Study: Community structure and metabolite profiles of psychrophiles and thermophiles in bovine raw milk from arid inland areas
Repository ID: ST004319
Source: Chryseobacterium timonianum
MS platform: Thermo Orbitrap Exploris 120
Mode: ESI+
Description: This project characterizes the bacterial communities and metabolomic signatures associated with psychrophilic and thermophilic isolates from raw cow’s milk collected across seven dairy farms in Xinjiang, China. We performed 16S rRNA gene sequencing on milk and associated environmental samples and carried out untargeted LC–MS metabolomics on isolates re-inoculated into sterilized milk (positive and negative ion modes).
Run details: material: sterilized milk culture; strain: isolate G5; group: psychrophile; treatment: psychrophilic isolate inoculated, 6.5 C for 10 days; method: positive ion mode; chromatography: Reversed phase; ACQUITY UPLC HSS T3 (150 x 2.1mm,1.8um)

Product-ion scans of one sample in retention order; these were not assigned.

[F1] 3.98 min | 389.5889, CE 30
102.0918 65
123.1172 69
143.0947 53
184.1328 60
202.1075 100
216.1238 51
338.9631 37

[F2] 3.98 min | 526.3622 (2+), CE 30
123.1174 100
166.1598 33
184.1703 54
202.1084 85
284.1840 48
285.1841 36
334.7303 42
375.7683 82
376.2649 48
385.2737 37
476.3135 42
476.8173 48
485.2853 68
526.3618 76
567.3631 71
585.3806 60
868.5572 97
869.5567 50

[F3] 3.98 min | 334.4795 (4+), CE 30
143.0950 41
166.7860 24
193.1393 78
202.1081 100
276.7551 22
285.1809 32
302.1996 43
345.2399 34
886.1373 31

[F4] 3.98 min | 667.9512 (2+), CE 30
202.1075 82
285.1833 51
336.1761 49
489.2386 55
517.3537 100
1234.4818 49

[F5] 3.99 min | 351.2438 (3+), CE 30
123.1172 100
124.2613 24
143.0950 38
159.4664 26
184.1702 29
193.1389 73
202.1081 94
302.1963 25
324.2180 32
434.7769 21
511.6906 23
561.8525 25
1043.2255 33

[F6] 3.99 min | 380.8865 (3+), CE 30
123.1171 100
143.0946 59
202.1077 84
215.1162 42
216.1236 54
669.1658 33
686.9934 36

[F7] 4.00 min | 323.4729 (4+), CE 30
143.0951 41
171.1266 63
184.1330 30
190.9870 27
202.1079 100
208.9127 25
308.0964 27
551.7539 27
619.6756 27

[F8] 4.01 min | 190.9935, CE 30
52.4523 21
57.1776 23
139.9825 57
154.7221 22
167.9778 100

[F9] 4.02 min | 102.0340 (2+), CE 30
56.9649 23
58.5046 7
59.0604 5
61.0073 6
67.5100 13
70.0127 49
79.0180 100
79.5201 4
81.5206 7
85.0281 3
88.0232 24
90.5260 19
99.5313 4

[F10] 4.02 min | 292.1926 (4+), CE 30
123.1175 100
143.0948 73
145.0500 31
170.3600 27
193.1377 28
202.1081 89
250.0960 20
250.1554 28
265.8658 25
302.1961 28
459.6449 23
491.6754 22

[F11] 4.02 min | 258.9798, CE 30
202.1079 100
226.5127 30

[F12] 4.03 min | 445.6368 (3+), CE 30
184.1705 44
202.1083 100
278.4556 36
284.1859 41
285.1851 28
334.7241 33
335.2326 33
407.1224 30
485.2880 48
585.3785 68
830.5779 34

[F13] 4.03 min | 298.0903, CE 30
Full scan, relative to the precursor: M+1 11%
62.3490 25
66.5582 23
68.5955 24
101.9223 26
126.8235 24
152.8970 26
176.7094 29
298.0914 100

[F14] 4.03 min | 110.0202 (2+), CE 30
68.9934 3
77.9988 48
86.0065 4
87.0041 100
87.5055 5
88.0043 8
89.5068 47
90.0084 3
98.5122 46
99.0135 4
99.5123 7
110.0202 29
113.9638 26
118.5277 4
131.9744 16
154.9905 7

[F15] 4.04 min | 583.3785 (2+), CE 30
123.1173 55
166.1831 40
202.1094 40
216.1241 100
334.7315 70
631.0698 43

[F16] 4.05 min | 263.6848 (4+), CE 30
123.1175 100
143.0947 49
193.1397 39
193.6411 16
197.4981 15
202.0367 15
202.1079 71
212.4175 23
245.1481 18
284.1856 28
302.1976 38
344.6388 17
550.1989 17

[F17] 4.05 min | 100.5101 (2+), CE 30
45.8706 11
55.0546 9
56.9650 9
59.0605 100
71.7245 10
79.0180 54
88.0235 12
106.9132 8

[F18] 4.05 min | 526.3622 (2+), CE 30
123.1173 67
184.1699 36
202.1092 61
284.1866 50
285.1827 31
302.1967 33
335.2287 33
375.7663 53
376.2678 39
384.5021 27
385.2735 45
476.3179 41
485.2875 71
526.3594 71
567.3617 32
585.3735 49
685.3753 31
868.5592 100

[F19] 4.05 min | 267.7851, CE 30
142.2974 23
143.0944 79
145.0506 35
149.5630 23
149.5823 26
166.7430 24
193.1394 65
193.6401 28
202.1085 100
215.4574 25
261.3461 24

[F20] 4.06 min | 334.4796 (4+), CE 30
143.0946 51
184.1346 38
193.1387 59
193.6409 20
202.1082 100
271.5281 21
284.1850 25
284.6857 23
295.1035 19
302.1953 32
485.2802 23
904.7601 19
1136.8143 24
1178.0659 23

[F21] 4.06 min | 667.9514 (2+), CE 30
184.1703 100
185.8803 42
202.1075 36
214.5630 42
302.1989 35
326.7312 37
334.7297 42
375.7726 47
385.2743 43
422.4443 39
476.3201 56
485.2860 43
517.3611 63
517.8611 41
949.9626 35
992.3102 39
1151.7352 51
1152.7471 40

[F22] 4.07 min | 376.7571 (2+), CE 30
102.0918 81
116.7988 19
123.1174 70
164.7180 22
174.1107 22
193.1378 100
202.1087 37
238.0703 23
282.2182 20
405.4805 23
604.6306 20

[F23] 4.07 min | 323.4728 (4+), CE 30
143.0949 32
171.1263 29
171.6287 16
193.1404 22
202.1081 100
284.6845 32
884.4828 15
920.7746 16
1002.5672 14
1199.7830 17

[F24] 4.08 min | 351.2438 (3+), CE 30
113.4768 27
114.9985 28
123.1173 88
150.9714 27
184.1349 38
193.1382 34
202.1081 100
284.6842 37
302.1980 46
486.9591 32
811.4366 31

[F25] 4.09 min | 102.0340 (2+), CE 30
56.9649 22
58.5047 8
59.0605 5
61.0076 3
67.5101 15
70.0128 35
76.5152 4
79.0180 100
79.5197 4
81.5208 6
85.0286 3
88.0234 24
90.5260 23
99.5313 4

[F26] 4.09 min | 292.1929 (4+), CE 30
123.1175 100
126.4654 35
129.0363 38
143.0944 89
202.1075 96
257.4865 39
294.9810 33
420.6459 36

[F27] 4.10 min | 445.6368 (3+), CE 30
202.1077 100
234.1785 25
284.1874 45
319.3573 23
334.7296 55
335.2270 39
438.1388 23
447.5916 21
485.2927 33
585.3763 55
855.8929 22
870.5382 27

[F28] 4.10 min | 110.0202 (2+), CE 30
77.9988 47
86.0065 4
87.0041 100
87.5054 5
88.0043 8
89.5068 46
90.0084 3
98.5121 47
99.0135 4
99.5123 7
110.0202 30
113.9638 26
118.5277 4
131.9744 15
154.9905 7

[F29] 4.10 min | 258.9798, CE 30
171.1255 49
202.1080 100

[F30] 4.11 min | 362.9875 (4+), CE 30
189.2329 30
202.1083 100
216.1229 36
235.0691 29
505.6432 30

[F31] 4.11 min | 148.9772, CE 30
55.8949 17
108.0449 33
121.0288 100
126.9720 69

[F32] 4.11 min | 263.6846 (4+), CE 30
123.1172 100
143.0952 37
179.1458 23
179.9236 25
193.1394 64
202.1084 64
302.1960 53
477.5414 25
578.2059 26
747.6929 26

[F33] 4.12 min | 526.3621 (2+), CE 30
120.1849 44
123.1171 99
184.1703 80
202.1081 76
232.9833 43
267.9286 49
284.1910 55
334.7299 61
351.0750 43
375.7687 100
376.2679 70
385.2711 60
476.3135 71
798.4393 41
868.5508 76
927.1484 46
1014.1685 48

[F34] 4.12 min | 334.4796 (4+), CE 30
139.6163 14
143.0952 25
171.7091 14
193.1393 69
202.1075 100
234.1773 18
284.1855 27
284.6838 43
302.1974 30
324.2163 21
345.2422 18
514.3142 14
704.2181 15

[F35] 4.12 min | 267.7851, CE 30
143.0945 61
145.0496 27
193.1395 67
202.1079 100

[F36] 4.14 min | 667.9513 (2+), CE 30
184.1700 100
202.1082 50
285.1830 29
302.2001 23
375.7673 33
385.2700 50
476.3216 33
485.2877 30
517.3582 41
567.3657 24
660.2784 25
667.9456 56
768.4727 30
868.5640 34
869.5497 23
1151.7208 38
1152.7664 27
1272.1577 23

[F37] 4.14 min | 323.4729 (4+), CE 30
171.1264 46
193.1396 33
202.1084 100
258.1710 27
302.1961 18
312.7150 19
485.2854 23
892.1321 19
1157.0549 17
1253.9392 18

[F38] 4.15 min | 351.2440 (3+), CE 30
123.1172 100
193.1385 79
202.1077 56
226.7326 32
284.6812 35
504.4227 32
592.3762 34

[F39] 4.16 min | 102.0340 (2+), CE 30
56.9649 20
58.5047 9
59.0606 5
61.0073 5
67.5100 15
70.0127 35
76.5154 3
79.0180 100
79.5199 5
81.5207 7
88.0233 22
90.5260 22
99.5313 4
102.0337 4

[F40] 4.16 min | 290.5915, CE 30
159.8763 37
202.1081 100
216.1247 46

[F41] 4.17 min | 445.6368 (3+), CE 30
184.1313 32
202.1082 100
234.1777 49
284.1860 51
284.6851 55
334.7292 73
335.2310 53
385.2721 38
485.2853 27
585.3777 68
586.3800 37

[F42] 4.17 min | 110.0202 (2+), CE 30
68.9934 3
77.9989 47
86.0065 3
87.0042 100
87.5055 5
88.0043 8
89.5068 49
90.0084 4
98.5122 50
99.0135 4
99.5124 8
110.0202 35
113.9639 25
118.5279 4
131.9745 16
154.9906 8

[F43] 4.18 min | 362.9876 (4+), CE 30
202.1083 100
284.6837 52
285.1878 50
345.1026 36
359.3477 31

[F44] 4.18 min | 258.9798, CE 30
145.0515 48
167.2655 35
171.1259 47
202.1081 100

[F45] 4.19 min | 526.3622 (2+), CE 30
117.4612 30
123.1176 71
184.1715 50
202.1083 100
245.1497 47
284.1868 66
334.7321 34
385.2702 36
868.5577 85

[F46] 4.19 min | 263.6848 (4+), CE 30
123.1173 100
140.8139 19
143.0947 28
193.1397 49
202.1078 89
237.0543 29
270.4841 23
305.2679 24
579.3926 23
798.2988 29

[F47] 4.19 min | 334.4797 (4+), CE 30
141.1053 13
143.0947 31
184.1340 17
193.1391 48
202.1083 100
284.1859 24
284.6812 23
302.1965 25
345.2414 23
404.0620 15

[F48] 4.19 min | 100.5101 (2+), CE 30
56.9652 11
59.0605 100
60.0446 15
62.1702 8
65.1590 7
72.0446 9
78.7027 8
79.0182 37
86.1096 7
88.0233 13
88.1613 9
90.5259 9
120.7462 8
190.1932 8

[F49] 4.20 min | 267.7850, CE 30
143.0945 61
143.5958 9
145.0496 25
155.6042 6
156.1026 8
162.0770 14
164.6105 5
171.1263 6
184.1336 19
184.6353 5
193.1390 83
193.6412 11
202.1079 100
203.1116 11
223.4894 6
227.1396 12
243.1475 11
245.1518 18

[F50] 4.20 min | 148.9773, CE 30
46.9972 13
108.0445 21
121.0288 100
126.9724 51
144.0132 14

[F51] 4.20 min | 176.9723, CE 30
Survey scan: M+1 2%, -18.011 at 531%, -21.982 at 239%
62.0166 100
121.1256 99

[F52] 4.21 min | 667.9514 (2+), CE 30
166.1595 61
170.3362 36
184.1701 100
202.1074 76
284.1867 58
302.1986 59
375.7718 48
385.2729 90
476.3170 65
476.8168 34
485.2847 76
517.3596 42
517.8552 60
550.6663 36
667.9497 40
768.4648 40
868.5524 97
960.0281 36

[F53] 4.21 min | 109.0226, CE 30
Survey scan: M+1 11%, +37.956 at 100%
42.0340 19
77.0012 3
77.9989 39
86.0065 10
87.0042 100
96.0094 4

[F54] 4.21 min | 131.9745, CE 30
42.0339 4
86.0966 100
87.1003 3
88.0042 14
89.0022 4
89.9398 4
97.0098 5
111.0204 6

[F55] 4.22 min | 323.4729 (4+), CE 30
140.1438 18
143.0944 32
145.0506 13
171.1260 43
184.1340 25
193.1390 31
202.1077 100
203.1115 12
227.1399 9
245.1507 11
258.1702 23
284.1848 18
284.6837 18
285.1829 16
302.1964 17
312.7159 20
334.7279 9
345.2389 8

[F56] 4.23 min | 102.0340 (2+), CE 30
56.9649 21
58.5046 8
59.0604 7
61.0074 3
67.5101 14
70.0127 38
76.5153 4
79.0180 100
79.5200 4
81.5206 7
88.0233 21
90.5259 20
99.5314 4
102.0340 3

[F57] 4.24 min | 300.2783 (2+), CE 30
67.9910 7
81.5897 8
92.5193 7
140.1436 100
263.7351 34
264.2332 12
300.2798 13
321.2783 18
347.2903 11
348.2894 14
387.3222 8
460.4128 85
461.4187 32
486.4291 38
503.3335 8
515.6284 9
532.2267 8

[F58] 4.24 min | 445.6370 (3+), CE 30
156.6637 25
202.1084 100
215.2353 24
234.1778 37
284.1875 46
334.7287 60
335.2292 38
385.2723 29
467.3488 26
485.2889 45
576.3777 30
585.3779 35
672.9263 26

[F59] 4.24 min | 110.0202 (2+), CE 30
68.9935 3
77.9988 46
86.0065 4
87.0041 100
87.5056 5
88.0043 9
89.5068 51
90.0083 4
98.0144 3
98.5122 52
99.0135 4
99.5123 8
110.0202 39
113.9638 26
118.5278 4
131.9744 16
154.9905 9

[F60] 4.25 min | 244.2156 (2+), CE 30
58.0652 100
85.2318 10
140.1439 53
171.1263 12
191.7910 11
207.6710 42
208.1734 17
244.2164 19
348.2870 24
374.3041 20
382.2109 10
402.8858 11

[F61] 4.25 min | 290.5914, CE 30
172.2660 36
202.1082 100

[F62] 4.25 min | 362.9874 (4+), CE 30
184.1328 42
202.1080 100
216.1238 52
241.7978 34
259.7699 44
297.1102 36
398.5431 40

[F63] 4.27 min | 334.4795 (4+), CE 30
143.0938 43
184.1348 16
193.1393 62
202.1082 100
214.4021 17
245.1529 17
259.9506 15
284.1856 17
284.6833 35
285.1844 24
302.1989 31
345.2373 21
945.0233 21

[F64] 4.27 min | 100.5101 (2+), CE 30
50.5629 6
56.9652 8
59.0605 100
60.0444 12
66.7124 6
72.0448 10
72.0808 7
75.1886 6
79.0182 18
88.0233 7
173.3067 6

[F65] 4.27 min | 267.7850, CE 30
143.0944 60
143.5966 7
145.0497 26
162.0769 9
164.6098 6
169.0990 5
184.1326 23
190.1235 5
193.1390 67
193.6407 16
202.1078 100
203.1116 11
227.1400 9
228.1227 7
234.1779 9
243.1460 10
244.8868 6
245.1497 13

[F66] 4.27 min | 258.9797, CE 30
149.0172 49
171.1933 50
202.1083 100

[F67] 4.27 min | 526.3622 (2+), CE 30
113.7999 77
123.1169 83
126.4773 76
184.1724 100
240.3299 73
317.0786 75
334.7278 83

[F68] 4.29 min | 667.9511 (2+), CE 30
184.1709 90
202.1076 72
301.4166 45
334.7266 58
385.2742 76
476.3156 100
667.9465 48
777.4901 45

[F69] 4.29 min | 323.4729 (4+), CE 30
143.0949 26
171.1263 38
171.6293 25
193.1390 26
202.1086 100
258.1712 24
302.2010 24

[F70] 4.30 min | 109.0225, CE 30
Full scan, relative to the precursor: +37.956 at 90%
42.0340 18
77.0012 4
77.9989 36
86.0065 10
87.0042 100
96.0096 4

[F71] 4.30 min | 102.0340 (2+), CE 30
56.9649 21
58.5047 9
59.0605 8
61.0073 4
67.5101 13
70.0127 39
76.5152 3
79.0180 100
79.5200 4
81.5206 7
85.0286 4
88.0233 20
90.5260 22
99.5313 4
102.0342 4

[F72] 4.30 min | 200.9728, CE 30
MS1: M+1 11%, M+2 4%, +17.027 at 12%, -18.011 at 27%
53.2474 71
92.5000 69
114.9719 100
160.5030 96
178.4521 90

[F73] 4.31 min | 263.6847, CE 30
55.9802 27
57.0701 28
58.0656 34
81.0698 53
102.0917 76
123.1172 100
145.0501 38
193.1385 35
202.1076 54

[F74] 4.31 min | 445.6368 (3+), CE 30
148.1114 49
181.3533 44
202.1076 100
234.5120 48
285.1844 43
513.6451 43
559.6012 45
585.3770 49
641.7637 45
646.4907 45
842.5695 54
